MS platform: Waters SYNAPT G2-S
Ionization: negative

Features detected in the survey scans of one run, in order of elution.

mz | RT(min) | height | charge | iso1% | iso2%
425.183 | 3.75 | 3.0e2 | - | - | -
607.131 | 3.75 | 3.0e2 | - | - | -
598.125 | 3.75 | 2.8e2 | - | - | -
445.210 | 3.75 | 2.7e2 | - | - | -
271.062 | 3.76 | 3.3e3 | 1 | 24 | -
674.151 | 3.76 | 3.2e3 | 1 | 28 | -
303.992 | 3.76 | 2.3e3 | 1 | 30 | -
336.149 | 3.76 | 2.2e3 | 1 | 17 | 10
668.136 | 3.76 | 1.3e3 | - | - | -
469.076 | 3.76 | 8.6e2 | - | - | -
895.191 | 3.76 | 8.3e2 | - | - | -
405.177 | 3.76 | 8.3e2 | - | - | -
594.291 | 3.76 | 8.2e2 | - | - | -
131.050 | 3.76 | 6.3e2 | - | - | -
259.995 | 3.76 | 4.5e2 | - | - | -
147.045 | 3.76 | 4.0e2 | - | - | -
901.208 | 3.76 | 3.6e2 | - | - | -
378.157 | 3.76 | 3.4e2 | - | - | -
647.124 | 3.76 | 3.1e2 | - | - | -
201.023 | 3.76 | 3.1e2 | - | - | -
286.988 | 3.76 | 2.7e2 | - | - | -
457.173 | 3.76 | 2.3e2 | - | - | -
383.172 | 3.78 | 3.8e3 | - | - | -
193.035 | 3.78 | 2.9e3 | - | - | -
123.045 | 3.78 | 2.6e3 | 1 | 10 | -
253.119 | 3.78 | 2.1e3 | - | - | -
307.133 | 3.78 | 1.6e3 | - | - | -
626.144 | 3.78 | 5.7e2 | - | - | -
367.214 | 3.78 | 4.7e2 | - | - | -
285.171 | 3.78 | 4.3e2 | - | - | -
545.062 | 3.78 | 2.6e2 | - | - | -
865.222 | 3.80 | 4.0e3 | - | - | -
547.147 | 3.80 | 3.1e3 | 1 | 22 | -
887.204 | 3.80 | 1.6e3 | 1 | 32 | -
801.298 | 3.80 | 1.4e3 | - | - | -
269.139 | 3.80 | 1.2e3 | - | - | -
660.149 | 3.80 | 1.2e3 | 1 | 53 | -
227.129 | 3.80 | 5.8e2 | - | - | -
626.152 | 3.80 | 4.4e2 | - | - | -
273.170 | 3.80 | 4.0e2 | - | - | -
